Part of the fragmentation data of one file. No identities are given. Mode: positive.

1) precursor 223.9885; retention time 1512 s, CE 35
≤ 5 % | 114.069 138.975 156.987 180.044 181.048 200.904 200.916 206.097 206.108 207.026 209.005 209.018
5–20 % | 165.068 183.957 183.968 201.967 201.980
> 50 % | 182.956

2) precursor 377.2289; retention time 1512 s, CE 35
≤ 5 % | 100.077 195.127 319.122 319.146 319.161 319.182 331.182
5–20 % | 157.144
> 50 % | 156.141

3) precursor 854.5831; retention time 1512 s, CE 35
≤ 5 % | 353.227 572.497 598.455 711.373 793.572
5–20 % | 291.219 291.240 335.268 571.492 597.450 597.513 598.517 599.525 711.451 838.504 838.606
> 50 % | 837.501 837.603

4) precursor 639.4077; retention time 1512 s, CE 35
> 50 % | 553.249

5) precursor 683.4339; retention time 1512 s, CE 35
5–20 % | 243.126 271.159 287.155 331.158 435.198 463.269 611.305 611.368
20–50 % | 331.183 419.204 429.067 429.104 435.236 557.262
> 50 % | 419.241 557.317 597.290 597.352

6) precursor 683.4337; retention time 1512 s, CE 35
> 50 % | 683.386

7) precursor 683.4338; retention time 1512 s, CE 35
> 50 % | 419.201 597.275

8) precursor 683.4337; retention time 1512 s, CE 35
> 50 % | 597.264

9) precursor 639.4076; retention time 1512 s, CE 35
20–50 % | 553.256
> 50 % | 553.242

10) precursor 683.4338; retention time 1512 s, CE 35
20–50 % | 597.291
> 50 % | 597.257

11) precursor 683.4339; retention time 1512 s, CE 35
20–50 % | 419.250 597.278
> 50 % | 597.271

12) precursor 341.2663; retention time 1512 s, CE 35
≤ 5 % | 236.121
5–20 % | 133.086 173.079 235.118 255.159 262.053 262.144 295.932 313.942 323.169 324.173 325.185
20–50 % | 277.045 323.276 325.987 341.266
> 50 % | 261.050 324.987

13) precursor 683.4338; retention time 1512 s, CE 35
> 50 % | 419.165 597.279

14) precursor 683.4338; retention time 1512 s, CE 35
> 50 % | 683.406

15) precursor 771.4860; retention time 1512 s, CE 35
≤ 5 % | 515.366 685.404
20–50 % | 771.479
> 50 % | 771.476

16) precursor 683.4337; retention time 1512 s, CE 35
> 50 % | 597.276

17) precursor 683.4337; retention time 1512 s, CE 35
5–20 % | 419.248
> 50 % | 597.262

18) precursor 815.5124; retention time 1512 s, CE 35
> 50 % | 815.485

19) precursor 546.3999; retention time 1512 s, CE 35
≤ 5 % | 403.197
5–20 % | 530.221
> 50 % | 529.302

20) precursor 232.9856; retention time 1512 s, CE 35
≤ 5 % | 96.923 202.917 227.015 229.008
5–20 % | 152.074 154.036 164.925 174.132 203.005 203.017 209.005 227.029
20–50 % | 209.018 209.972 209.985 215.082 215.096
> 50 % | 153.033

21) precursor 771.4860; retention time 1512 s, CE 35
> 50 % | 685.375

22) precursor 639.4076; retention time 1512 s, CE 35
20–50 % | 554.294
> 50 % | 553.214 553.263

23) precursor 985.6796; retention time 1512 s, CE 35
≤ 5 % | 507.277 595.330 639.356 859.537 899.570 969.636
> 50 % | 985.672

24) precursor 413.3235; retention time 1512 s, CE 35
≤ 5 % | 217.110 224.022 224.034 226.957 301.128 321.244 321.268 344.850
5–20 % | 271.143 301.150 339.253 339.279 344.877 397.255 397.335
20–50 % | 271.162
> 50 % | 397.276 397.309

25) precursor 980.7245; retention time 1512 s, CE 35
5–20 % | 397.243 418.376 711.416 767.463 780.552 793.530 830.566 831.571 912.522 964.701
20–50 % | 283.263 311.294 833.586 838.560
> 50 % | 417.372 832.582 837.556 963.697

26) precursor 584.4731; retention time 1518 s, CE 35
≤ 5 % | 221.143 265.172 285.267 315.166 329.290 372.243 441.298 442.302 442.341 479.369 479.413 523.392 523.442
5–20 % | 285.287 315.190 329.315 371.210
> 50 % | 567.415

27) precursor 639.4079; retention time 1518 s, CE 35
5–20 % | 375.112 391.240 513.200 513.216
> 50 % | 553.224

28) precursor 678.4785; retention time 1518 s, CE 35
≤ 5 % | 335.243 536.285 573.425 574.429 617.390 617.454 618.458
5–20 % | 291.219 291.240 292.244 335.269 535.282 535.334 536.338 662.542 663.418 663.490
> 50 % | 662.487

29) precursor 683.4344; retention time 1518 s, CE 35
20–50 % | 463.292
> 50 % | 597.253 597.278

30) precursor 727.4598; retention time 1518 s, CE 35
> 50 % | 641.302 641.369

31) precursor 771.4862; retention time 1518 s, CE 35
> 50 % | 685.282 685.315

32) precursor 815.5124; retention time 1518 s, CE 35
≤ 5 % | 814.574
> 50 % | 815.503

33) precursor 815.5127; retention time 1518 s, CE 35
> 50 % | 729.406 729.484

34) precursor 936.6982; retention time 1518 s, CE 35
5–20 % | 283.263 667.389 723.438 724.440 795.536 813.495 919.409 921.676
20–50 % | 311.294 417.372 418.376 655.489 728.462
> 50 % | 727.459 793.530 794.533 919.666 920.673

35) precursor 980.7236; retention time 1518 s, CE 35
5–20 % | 291.232 335.258 418.376 429.088 711.417 749.504 767.461 793.531 838.561 857.524 963.436 964.698
20–50 % | 283.263 311.294 417.372
> 50 % | 771.486 837.556 963.697

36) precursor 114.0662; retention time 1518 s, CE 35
> 50 % | 85.941

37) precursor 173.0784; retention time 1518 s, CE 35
≤ 5 % | 100.112 117.070 118.065 130.040 132.929 137.072 145.066 151.025 154.087 159.105 167.952
5–20 % | 131.087 132.082 145.102 155.080 169.036
> 50 % | 131.931 149.942

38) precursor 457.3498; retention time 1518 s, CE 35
5–20 % | 315.164 315.184
> 50 % | 441.243 441.297

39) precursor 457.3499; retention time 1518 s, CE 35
≤ 5 % | 315.154 315.194
> 50 % | 441.279

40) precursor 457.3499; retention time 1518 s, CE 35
5–20 % | 315.116 315.247
> 50 % | 441.271 441.294

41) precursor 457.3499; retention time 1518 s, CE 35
≤ 5 % | 315.137 315.146
> 50 % | 441.272

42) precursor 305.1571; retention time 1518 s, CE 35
5–20 % | 147.080 182.117 212.237 233.990 265.020 287.110
20–50 % | 164.920 209.978 263.894 281.904 287.127
> 50 % | 236.907 237.973 259.955 261.131 261.221 283.030 305.157

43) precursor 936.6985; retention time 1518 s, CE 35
5–20 % | 283.263 291.232 311.294 353.217 418.376 653.475 654.478 655.490 667.390 749.505 813.497 920.674
20–50 % | 417.372 723.437 727.460 794.534
> 50 % | 793.530 919.670

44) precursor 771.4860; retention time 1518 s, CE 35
> 50 % | 771.449

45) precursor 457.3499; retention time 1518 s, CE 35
≤ 5 % | 315.156 315.180
20–50 % | 441.321
> 50 % | 457.350

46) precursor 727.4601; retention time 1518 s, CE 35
> 50 % | 727.391

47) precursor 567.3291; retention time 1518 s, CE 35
≤ 5 % | 283.270 328.349 341.039 362.938 449.303
5–20 % | 298.334 435.250 441.299 549.309
20–50 % | 298.355 421.235 421.271 430.892 435.287 441.338 549.362
> 50 % | 430.929 567.323

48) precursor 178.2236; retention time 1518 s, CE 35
≤ 5 % | 89.061 119.088 136.079 137.973 137.988 150.095 161.100
5–20 % | 109.972 135.930 136.922 136.933 155.004 155.937
> 50 % | 137.926 155.979

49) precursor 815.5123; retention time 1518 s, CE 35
> 50 % | 815.461

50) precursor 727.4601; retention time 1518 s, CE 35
> 50 % | 641.285

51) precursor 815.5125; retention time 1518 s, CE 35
> 50 % | 815.484

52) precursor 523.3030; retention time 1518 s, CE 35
5–20 % | 463.319
20–50 % | 306.903 382.203 383.268
> 50 % | 505.334

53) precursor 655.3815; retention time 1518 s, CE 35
≤ 5 % | 178.231 291.238 391.183 403.246 439.392 570.245
5–20 % | 530.348 569.241 569.297 570.302 611.515
20–50 % | 359.190 359.218 529.344 530.399
> 50 % | 485.321 485.366 529.395

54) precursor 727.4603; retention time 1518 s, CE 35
≤ 5 % | 288.150 331.173 435.220 479.246
5–20 % | 271.151 287.146 375.199 376.202 463.251 464.255 480.250 508.281 601.319 602.322 641.350 656.370
20–50 % | 643.357
> 50 % | 642.354

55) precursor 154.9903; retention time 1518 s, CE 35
≤ 5 % | 72.937 112.076 113.970 127.089 130.980 131.001 136.042 136.079 137.074 137.101 138.962
5–20 % | 73.077 95.087 111.987 112.969 149.988
> 50 % | 131.977 154.994

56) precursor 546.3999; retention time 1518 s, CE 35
≤ 5 % | 335.181 403.180 403.186
5–20 % | 530.280
> 50 % | 529.324

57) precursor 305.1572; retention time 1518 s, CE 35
5–20 % | 281.893
20–50 % | 164.925 237.966 237.981 255.976 255.992 259.947 259.964 281.915 287.118
> 50 % | 236.899 236.914 261.122 261.140 261.213 261.230 283.020 283.040

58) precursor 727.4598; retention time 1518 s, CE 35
> 50 % | 641.240

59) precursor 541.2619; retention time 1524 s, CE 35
≤ 5 % | 222.883 271.161 328.213 473.087 473.127 483.242
5–20 % | 327.186 397.275 398.312 482.240 482.284 483.287
20–50 % | 327.211 397.309 524.396 524.447
> 50 % | 523.392 523.443

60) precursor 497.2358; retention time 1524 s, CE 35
≤ 5 % | 429.959 429.995 439.182 479.340
5–20 % | 227.133 283.163 283.183 438.217 438.256 439.219 439.258 440.184 441.188 441.228
20–50 % | 440.223 480.372 480.417
> 50 % | 479.413

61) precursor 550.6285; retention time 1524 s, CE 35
≤ 5 % | 549.761
> 50 % | 550.596

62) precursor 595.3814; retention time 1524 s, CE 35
5–20 % | 243.101 257.186 331.105 331.124 510.147 510.181
> 50 % | 469.193 509.220

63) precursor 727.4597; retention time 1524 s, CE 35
> 50 % | 641.271 641.309

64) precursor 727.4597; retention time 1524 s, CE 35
> 50 % | 641.297 641.312

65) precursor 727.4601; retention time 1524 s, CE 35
> 50 % | 641.319

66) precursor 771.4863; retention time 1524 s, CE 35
> 50 % | 685.338 685.358 702.874

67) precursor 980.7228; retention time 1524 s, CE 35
5–20 % | 291.232 397.243 418.376 574.459 711.415 749.505 767.461 963.438 964.702
20–50 % | 283.263 417.373 771.486 834.598 835.601 838.561
> 50 % | 311.294 837.556 963.696

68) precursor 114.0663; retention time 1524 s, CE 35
> 50 % | 86.008

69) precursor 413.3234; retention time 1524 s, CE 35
> 50 % | 397.163 397.289

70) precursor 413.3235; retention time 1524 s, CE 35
> 50 % | 397.195 397.263

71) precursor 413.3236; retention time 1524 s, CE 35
> 50 % | 397.227 397.297

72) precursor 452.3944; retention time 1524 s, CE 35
≤ 5 % | 187.040
5–20 % | 239.139 239.155 407.351
> 50 % | 436.349 436.388

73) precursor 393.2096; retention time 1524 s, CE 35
≤ 5 % | 268.154 314.175 325.968 346.788 347.315 348.784 352.194 377.290
5–20 % | 195.122 257.981 281.172 324.787 337.023 349.183 372.216 377.326 384.235
> 50 % | 393.209

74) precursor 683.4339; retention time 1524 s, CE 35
> 50 % | 597.255
